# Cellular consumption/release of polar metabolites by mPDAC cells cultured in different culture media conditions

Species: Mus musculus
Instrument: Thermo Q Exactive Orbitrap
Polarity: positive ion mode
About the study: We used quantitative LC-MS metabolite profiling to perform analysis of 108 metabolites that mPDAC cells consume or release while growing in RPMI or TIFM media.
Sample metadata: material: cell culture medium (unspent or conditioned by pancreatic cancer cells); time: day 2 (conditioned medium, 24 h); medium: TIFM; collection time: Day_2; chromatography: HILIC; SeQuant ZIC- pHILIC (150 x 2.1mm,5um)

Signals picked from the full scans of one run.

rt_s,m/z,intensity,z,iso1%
292,175.145,9.4e4,-,-
292,191.049,5.7e4,-,-
292,297.218,4.3e4,-,-
292,332.150,3.9e4,-,-
293,158.118,1.1e5,-,-
293,152.057,4.3e4,-,-
294,206.123,2.0e5,-,-
294,141.074,1.4e5,-,-
294,196.066,5.2e4,-,-
297,134.027,6.7e5,-,-
297,128.954,2.8e5,-,-
297,141.102,4.6e4,-,-
298,158.093,7.1e4,-,-
298,162.097,6.7e4,-,-
298,137.038,6.0e4,-,-
298,199.108,5.0e4,-,-
298,326.197,4.8e4,-,-
298,215.103,4.4e4,-,-
298,142.134,4.3e4,-,-
299,210.134,2.2e5,-,-
299,332.186,1.3e5,-,-
299,244.141,7.7e4,-,-
299,168.069,7.2e4,-,-
299,201.088,6.3e4,-,-
299,135.115,4.9e4,-,-
299,201.113,4.6e4,-,-
300,215.049,1.0e5,-,-
300,161.097,9.1e4,-,-
301,199.181,1.9e5,-,-
301,279.160,1.1e5,-,-
301,114.034,8.1e4,-,-
301,234.918,7.9e4,-,-
303,100.112,1.4e5,-,-
303,200.129,9.7e4,-,-
303,199.145,7.0e4,-,-
304,114.081,3.8e5,-,-
304,452.405,2.2e5,-,-
304,400.888,1.4e5,-,-
304,144.102,1.2e5,-,-
304,294.445,1.1e5,-,-
304,158.097,9.7e4,-,-
304,134.118,9.2e4,-,-
304,186.088,8.6e4,-,-
304,85.051,7.8e4,-,-
304,149.024,7.4e4,-,-
305,114.051,4.9e5,-,-
305,159.493,3.0e5,-,-
305,335.014,1.2e5,-,-
305,94.053,1.2e5,-,-
305,213.160,1.0e5,-,-
305,407.266,9.9e4,-,-
305,155.740,8.2e4,-,-
306,114.076,6.4e5,-,-
306,114.053,5.8e5,-,-
306,114.083,5.4e5,-,-
306,117.080,4.9e5,-,-
306,95.061,3.9e5,-,-
306,183.116,3.2e5,-,-
306,424.008,2.4e5,-,-
306,238.181,1.5e5,-,-
306,469.811,1.4e5,-,-
306,188.445,1.4e5,-,-
306,229.139,1.4e5,-,-
306,350.420,1.3e5,-,-
306,158.611,1.2e5,-,-
306,133.073,1.2e5,-,-
306,341.042,1.1e5,-,-
306,86.420,1.0e5,-,-
306,352.322,9.5e4,-,-
306,75.100,9.2e4,-,-
306,84.881,8.7e4,-,-
306,86.032,8.1e4,-,-
307,451.402,7.2e5,-,-
307,117.090,5.7e5,-,-
307,228.145,2.7e5,-,-
307,637.996,2.6e5,-,-
307,158.030,2.1e5,-,-
307,662.513,2.0e5,-,-
307,159.554,1.9e5,-,-
307,499.387,1.8e5,-,-
307,92.483,1.5e5,-,-
307,287.220,1.3e5,-,-
307,108.151,1.2e5,-,-
307,301.950,1.2e5,-,-
307,360.171,1.2e5,-,-
307,84.064,1.1e5,-,-
307,81.207,1.1e5,-,-
307,173.117,1.1e5,-,-
307,89.217,1.1e5,-,-
307,184.731,1.1e5,-,-
307,201.665,1.1e5,-,-
307,107.608,1.1e5,-,-
307,176.483,1.1e5,-,-
307,246.244,1.0e5,-,-
307,88.810,9.4e4,-,-
307,411.560,9.4e4,-,-
307,264.965,9.2e4,-,-
307,104.427,9.1e4,-,-
307,71.804,9.0e4,-,-
309,155.093,7.9e5,-,-
309,352.199,7.4e5,1,18
309,106.087,2.5e5,-,-
309,218.176,2.1e5,-,-
309,246.115,2.1e5,-,-
309,865.311,2.1e5,-,-
309,336.196,2.0e5,-,-
309,89.090,2.0e5,-,-
309,528.272,1.8e5,-,-
309,211.138,1.8e5,-,-
309,662.502,1.7e5,-,-
309,249.108,1.7e5,-,-
309,177.075,1.6e5,-,-
309,482.406,1.5e5,-,-
309,586.860,1.5e5,-,-
309,109.809,1.5e5,-,-
309,216.327,1.4e5,-,-
309,128.710,1.3e5,-,-
309,360.179,1.3e5,-,-
309,504.345,1.3e5,-,-
309,149.337,1.2e5,-,-
309,165.625,1.2e5,-,-
309,144.157,1.2e5,-,-
309,232.649,1.2e5,-,-
309,211.764,1.2e5,-,-
309,526.433,1.2e5,-,-
309,384.583,1.2e5,-,-
309,271.363,1.2e5,-,-
309,320.608,1.1e5,-,-
309,152.945,1.1e5,-,-
309,146.713,1.1e5,-,-
309,312.403,1.1e5,-,-
309,99.431,1.1e5,-,-
309,256.782,1.1e5,-,-
309,168.776,1.0e5,-,-
309,119.328,9.8e4,-,-
309,227.562,9.5e4,-,-
309,73.611,9.3e4,-,-
309,72.699,9.1e4,-,-
309,75.486,8.1e4,-,-
310,118.082,7.9e5,-,-
310,231.141,4.1e5,-,-
310,159.496,3.7e5,-,-
310,166.073,3.3e5,-,-
310,139.067,3.1e5,-,-
310,290.270,2.0e5,-,-
310,112.087,1.3e5,-,-
310,162.562,1.3e5,-,-
310,192.272,1.2e5,-,-
310,102.889,1.2e5,-,-
310,166.920,1.1e5,-,-
310,300.203,9.5e4,-,-
310,98.002,8.9e4,-,-
310,93.455,8.8e4,-,-
310,82.647,8.7e4,-,-
310,74.241,7.1e4,-,-
310,75.805,7.0e4,-,-
310,81.562,6.9e4,-,-
311,114.079,8.5e5,-,-
311,207.125,8.4e5,-,-
311,114.074,6.4e5,-,-
311,202.108,5.9e5,-,-
311,342.208,3.0e5,-,-
311,274.275,2.6e5,-,-
311,424.001,2.1e5,-,-
311,218.139,2.0e5,-,-
311,668.186,1.9e5,-,-
311,168.139,1.9e5,-,-
311,159.437,1.6e5,-,-
311,424.015,1.6e5,-,-
311,523.460,1.5e5,-,-
311,294.449,1.5e5,-,-
311,158.112,1.5e5,-,-
311,463.663,1.5e5,-,-
311,98.828,1.3e5,-,-
311,245.196,1.1e5,-,-
311,264.962,1.1e5,-,-
311,74.224,1.1e5,-,-
311,167.045,1.1e5,-,-
311,506.434,1.0e5,-,-
311,79.115,1.0e5,-,-
311,97.534,9.4e4,-,-
311,159.489,9.1e4,-,-
311,541.357,9.0e4,-,-
311,125.921,8.6e4,-,-
311,92.482,8.5e4,-,-
311,85.206,8.3e4,-,-
311,464.829,8.2e4,-,-
311,93.018,7.7e4,-,-
311,85.185,6.5e4,-,-
312,114.055,9.4e5,-,-
312,117.096,1.7e5,-,-
312,454.421,1.6e5,-,-
312,355.217,1.5e5,-,-
312,350.412,1.5e5,-,-
312,159.439,1.4e5,-,-
312,250.889,1.4e5,-,-
312,210.088,1.1e5,-,-
312,188.457,1.0e5,-,-
312,271.378,9.7e4,-,-
312,437.152,9.6e4,-,-
312,197.556,7.4e4,-,-
313,228.173,5.3e5,-,-
313,184.097,2.5e5,-,-
313,324.092,1.8e5,-,-
313,201.160,1.1e5,-,-
313,159.557,1.0e5,-,-
313,259.191,1.0e5,-,-
313,172.093,9.0e4,-,-
315,114.054,9.9e5,-,-
315,117.098,2.3e5,-,-
315,464.252,1.0e5,-,-
315,130.864,6.7e4,-,-
315,74.244,6.4e4,-,-
316,366.153,1.9e5,-,-
316,159.499,1.8e5,-,-
316,358.155,1.5e5,-,-
316,380.338,7.4e4,-,-
316,87.603,4.7e4,-,-
317,242.101,8.4e5,-,-
317,394.353,1.5e5,-,-
317,199.108,6.5e4,-,-
318,177.069,1.7e5,-,-
318,251.131,1.6e5,-,-
318,648.463,1.1e5,-,-
318,168.123,9.5e4,-,-
318,322.911,7.1e4,-,-
319,325.155,3.1e5,-,-
319,115.123,1.2e5,-,-
319,304.300,8.4e4,-,-
319,340.349,7.0e4,-,-
319,170.118,6.3e4,-,-
321,245.096,7.1e5,1,13
321,424.364,8.9e4,-,-
321,135.123,6.7e4,-,-
322,166.107,4.5e5,-,-
322,166.103,1.0e5,-,-
322,213.114,6.6e4,-,-
322,134.147,6.4e4,-,-
322,156.139,5.5e4,-,-
322,193.570,5.2e4,-,-
323,198.088,4.4e5,1,19
323,227.086,1.6e5,-,-
323,166.055,1.4e5,-,-
323,166.118,1.4e5,-,-
323,148.097,1.3e5,-,-
323,385.198,9.7e4,-,-
323,127.123,8.6e4,-,-
323,209.154,7.9e4,-,-
323,103.956,6.1e4,-,-
323,73.610,5.1e4,-,-
324,153.142,3.6e5,-,-
324,158.118,1.6e5,-,-
324,77.039,1.5e5,-,-
324,159.498,1.2e5,-,-
324,424.009,1.0e5,-,-
324,335.008,9.8e4,-,-
324,103.087,7.6e4,-,-
324,187.108,7.0e4,-,-
324,284.198,5.8e4,-,-
324,201.665,5.7e4,-,-
324,147.081,4.7e4,-,-
325,131.092,3.3e5,-,-
325,423.995,1.6e5,-,-
325,240.171,1.3e5,-,-
325,120.086,9.4e4,-,-
325,459.287,8.6e4,-,-
325,570.459,8.5e4,-,-
325,125.091,8.4e4,-,-
325,115.087,7.7e4,-,-
325,146.118,6.9e4,-,-
325,136.097,5.8e4,-,-
327,149.060,5.0e5,-,-
327,132.066,4.3e5,-,-
327,103.054,3.7e5,-,-
327,410.175,2.8e5,-,-
327,137.083,1.7e5,-,-
327,244.064,1.7e5,-,-
327,185.129,1.7e5,-,-
327,186.088,1.6e5,-,-
327,449.011,1.2e5,-,-
327,826.718,1.2e5,-,-
327,79.054,1.2e5,-,-
327,172.076,1.1e5,-,-
327,174.076,1.0e5,-,-
327,161.108,1.0e5,-,-
327,468.390,1.0e5,-,-
327,171.139,8.2e4,-,-
327,245.150,7.5e4,-,-
327,113.035,7.3e4,-,-
327,104.062,6.9e4,-,-
327,150.225,6.4e4,-,-
327,318.155,6.1e4,-,-
327,97.534,6.1e4,-,-
327,121.251,5.6e4,-,-
328,128.108,6.3e5,-,-
328,377.175,6.3e5,1,17
328,131.050,6.1e5,-,-
328,503.422,2.7e5,1,37
328,454.121,2.2e5,-,-
328,210.051,2.1e5,-,-
328,371.033,1.9e5,-,-
328,798.695,1.6e5,-,-
328,168.069,1.3e5,-,-
328,298.115,1.2e5,-,-
328,282.101,1.1e5,-,-
328,189.149,1.1e5,-,-
328,171.077,1.1e5,-,-
328,244.119,1.1e5,-,-
328,753.797,1.0e5,-,-
328,204.124,9.1e4,-,-
328,213.094,9.0e4,-,-
328,242.159,8.4e4,-,-
328,437.021,8.4e4,-,-
328,264.160,7.9e4,-,-
328,478.148,7.8e4,-,-
328,310.239,6.9e4,-,-
328,86.097,6.7e4,-,-
328,395.814,6.6e4,-,-
328,133.074,6.1e4,-,-
328,115.618,6.0e4,-,-
328,309.135,5.8e4,-,-
328,90.042,5.7e4,-,-
328,113.241,5.6e4,-,-
328,320.608,5.2e4,-,-
328,98.800,5.0e4,-,-
329,234.078,7.2e5,1,8
329,190.087,6.7e5,1,16
329,167.084,6.6e5,-,-
329,118.065,5.2e5,-,-
329,166.065,4.4e5,1,14
329,144.081,4.0e5,-,-
329,166.075,3.7e5,-,-
329,166.110,3.1e5,-,-
329,245.077,2.0e5,-,-
329,315.159,1.9e5,-,-
329,91.055,1.7e5,-,-
329,332.186,1.6e5,-,-
329,174.113,1.6e5,-,-
329,335.035,1.2e5,-,-
329,354.190,1.1e5,-,-
329,135.076,1.1e5,-,-
329,331.166,1.1e5,-,-
329,189.124,1.1e5,-,-
329,161.097,1.1e5,-,-
329,148.076,8.6e4,-,-
329,383.219,8.4e4,-,-
329,280.155,7.2e4,-,-
329,360.173,6.0e4,-,-
329,121.078,5.7e4,-,-
329,98.002,5.3e4,-,-
329,81.563,5.2e4,-,-
330,404.219,9.3e5,1,27
330,168.094,4.8e5,1,17
330,424.033,1.5e5,-,-
330,230.140,1.5e5,-,-
330,262.145,1.3e5,-,-
330,130.087,1.3e5,-,-
330,145.098,1.1e5,-,-
330,392.289,1.1e5,-,-
330,176.093,1.1e5,-,-
330,90.055,1.1e5,-,-
330,198.113,1.1e5,-,-
330,213.160,9.8e4,-,-
330,166.134,9.8e4,-,-
330,828.733,9.0e4,-,-
330,822.687,8.4e4,-,-
330,200.129,7.6e4,-,-
330,166.042,6.4e4,-,-
330,115.018,5.2e4,-,-
331,173.137,1.6e5,-,-
331,637.984,1.3e5,-,-
331,332.171,1.0e5,-,-
331,107.049,9.7e4,-,-
331,330.155,9.4e4,-,-
331,255.207,8.8e4,-,-
331,250.988,8.8e4,-,-
331,668.259,8.7e4,-,-
331,548.299,7.8e4,-,-
331,216.144,7.6e4,-,-
331,180.102,6.8e4,-,-
331,204.107,6.7e4,-,-
331,188.457,5.4e4,-,-
331,351.042,5.2e4,-,-
332,237.137,2.1e5,-,-
332,342.203,1.9e5,-,-
332,212.106,1.3e5,-,-
332,354.337,1.1e5,-,-
332,212.129,9.2e4,-,-
332,225.124,8.3e4,-,-
332,263.136,8.2e4,-,-
332,119.071,8.1e4,-,-
332,170.129,7.8e4,-,-
332,163.076,7.7e4,-,-
332,108.069,6.0e4,-,-
332,278.248,5.8e4,-,-
332,132.053,5.5e4,-,-
332,370.234,4.8e4,-,-
334,339.346,5.4e5,1,13
334,289.042,2.5e5,-,-
334,147.065,2.0e5,-,-
